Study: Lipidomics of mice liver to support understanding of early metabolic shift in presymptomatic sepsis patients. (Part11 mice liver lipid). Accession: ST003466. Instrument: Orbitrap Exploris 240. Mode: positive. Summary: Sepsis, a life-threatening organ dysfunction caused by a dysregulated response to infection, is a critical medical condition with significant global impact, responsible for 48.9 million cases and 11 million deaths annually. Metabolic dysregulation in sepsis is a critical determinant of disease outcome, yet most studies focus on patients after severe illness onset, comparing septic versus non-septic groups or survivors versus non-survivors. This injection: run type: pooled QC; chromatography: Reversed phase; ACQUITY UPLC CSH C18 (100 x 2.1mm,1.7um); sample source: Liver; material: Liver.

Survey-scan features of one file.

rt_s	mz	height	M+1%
404	715.511	1.6e6	-
404	1270.807	1.6e6	-
404	928.592	1.4e6	64
404	801.161	1.1e6	-
404	1267.293	1.0e6	-
404	1240.810	9.6e5	-
404	1256.832	7.1e5	-
405	201.646	2.9e6	-
405	640.232	2.8e6	54
405	1231.834	2.2e6	78
405	520.225	1.3e6	-
405	1236.312	1.2e6	118
405	1273.307	1.1e6	-
405	860.541	9.8e5	-
405	893.533	7.6e5	-
405	958.512	7.4e5	-
405	863.055	7.0e5	-
405	842.054	6.1e5	-
406	1220.340	3.6e6	105
406	807.727	1.2e6	-
406	909.494	1.0e6	-
406	227.447	8.6e5	-
406	1262.316	8.3e5	-
406	825.544	4.2e6	85
406	817.558	3.2e6	102
406	203.086	2.4e6	-
406	1228.322	2.1e6	110
406	829.055	1.9e6	-
406	1271.305	1.8e6	93
406	201.639	1.6e6	-
406	1237.813	1.6e6	92
406	201.768	1.2e6	-
406	897.543	9.8e5	-
407	1231.331	2.0e6	84
407	1263.320	1.8e6	-
407	1229.826	1.6e6	86
407	772.576	1.5e6	-
407	1269.816	1.1e6	142
407	834.534	8.1e5	127
408	890.523	2.5e6	79
408	422.762	2.1e6	60
408	1254.329	1.6e6	124
408	1222.344	1.5e6	-
408	879.656	1.2e6	-
408	1278.321	1.1e6	112
408	1267.793	9.4e5	-
408	201.890	7.0e5	-
408	227.451	6.8e5	-
408	487.742	4.8e5	-
408	707.541	1.8e6	-
408	859.538	9.5e5	148
408	827.049	8.2e5	103
408	836.033	7.2e5	103
408	910.497	6.8e5	-
408	926.522	6.1e5	-
410	906.497	5.5e5	-
410	772.531	4.6e5	-
410	862.048	3.2e5	-
410	706.539	3.5e6	-
410	990.525	8.4e5	-
410	913.527	6.7e5	-
410	963.535	6.7e5	-
410	892.299	3.8e5	-
410	875.548	3.2e5	-
411	910.218	1.9e6	86
411	792.551	3.8e5	-
411	865.626	3.7e5	-
411	1026.500	3.3e5	-
412	812.323	2.3e6	65
412	955.245	6.9e5	81
412	933.127	6.4e5	76
412	918.151	3.5e5	82
412	1077.286	3.4e5	-
412	940.227	2.8e6	92
412	968.259	1.4e6	87
412	879.285	7.9e5	-
413	1164.137	8.5e5	93
413	880.284	7.7e5	46
413	730.245	7.6e5	62
413	954.244	7.0e5	-
413	1194.167	3.2e5	64
413	626.215	3.0e5	50
414	1166.135	9.7e5	61
414	360.363	5.1e5	-
414	776.579	3.0e5	65
414	893.299	2.9e5	-
415	760.200	1.8e6	73
415	788.232	5.1e5	61
416	1014.247	6.2e5	-
416	984.526	3.0e5	-
418	738.647	3.8e6	50
418	912.215	1.4e6	-
418	1000.268	1.0e6	91
418	939.253	5.0e5	-
418	967.281	3.9e5	-
418	890.638	3.3e5	61
418	876.182	3.2e5	-
418	877.180	3.1e5	60
418	875.179	3.1e5	-
418	1016.541	3.1e5	59
418	986.216	2.2e6	95
418	870.541	2.1e6	48
418	764.522	8.0e5	-
418	916.537	7.8e5	51
418	858.526	7.5e5	50
418	1042.278	6.7e5	96
418	1015.247	6.1e5	82
418	1074.287	5.8e5	89
418	922.556	5.3e5	47
418	938.252	4.5e5	-
418	988.548	4.4e5	72
418	874.491	4.3e5	57
418	790.539	3.8e5	61
418	966.279	3.2e5	-
419	991.555	3.3e5	-
419	435.770	3.7e5	53
421	687.220	2.3e6	-
421	792.592	5.3e5	56
421	833.506	4.2e5	-
421	858.599	4.0e5	-
421	752.522	3.6e5	64
421	688.218	1.8e6	43
421	878.284	9.6e5	-
421	714.251	3.2e5	60
422	748.183	3.5e5	66
423	686.219	3.4e6	-
423	714.508	5.2e5	-
423	1062.230	3.2e5	-
424	1060.231	3.1e5	-
425	224.128	1.1e6	-
426	1061.233	3.8e5	-
427	970.185	3.0e5	-
427	445.120	8.4e5	39
427	299.062	7.6e5	-
427	820.170	4.2e5	-
428	790.300	6.0e5	-
428	297.083	5.9e5	-
428	746.372	4.7e5	-
428	907.313	4.7e5	-
428	780.230	3.7e5	-
429	765.192	1.3e6	78
429	429.089	1.2e6	45
429	355.070	1.1e6	28
429	758.277	9.8e5	58
429	359.029	9.0e5	26
429	770.277	6.2e5	-
429	652.147	3.9e5	-
429	790.247	3.9e6	74
429	800.322	3.7e6	-
429	786.310	3.3e6	69
429	801.324	3.1e6	68
429	864.232	1.7e6	68
429	771.275	1.4e6	-
429	746.329	7.1e5	-
429	818.279	7.0e5	-
429	785.285	6.9e5	-
429	804.265	5.3e5	-
429	651.145	5.1e5	-
429	821.165	4.8e5	-
429	892.261	4.4e5	-
429	268.979	4.1e5	-
429	749.215	3.7e5	-
429	304.300	3.2e5	-
429	285.010	3.2e5	-
430	836.199	2.2e6	74
430	371.241	4.2e5	-
430	817.266	3.9e5	-
430	820.280	3.8e5	-
430	729.234	3.0e5	-
431	300.145	6.7e5	-
431	908.314	4.7e5	-
431	770.510	4.3e5	-
431	792.552	2.3e6	-
431	754.535	1.8e6	49
431	839.198	8.5e5	-
432	909.544	2.5e6	-
432	925.513	1.3e6	78
432	796.584	8.9e5	-
432	910.217	7.3e5	-
432	840.624	4.8e5	-
433	1001.268	7.9e5	-
433	793.561	1.9e6	-
434	932.623	1.7e6	54
434	911.220	9.3e5	-
435	859.601	3.7e6	-
435	203.086	3.2e6	-
435	930.608	3.0e6	-
435	802.549	1.3e6	-
435	838.616	1.2e6	-
436	623.502	1.6e6	-
436	802.473	1.5e6	-
436	740.522	1.3e6	-
436	227.448	8.9e5	-
436	787.509	2.8e6	-
436	931.610	1.9e6	-
436	794.563	1.7e6	-
436	704.524	1.7e6	-
436	860.608	1.3e6	-
436	793.518	9.4e5	-
437	862.289	1.6e6	-
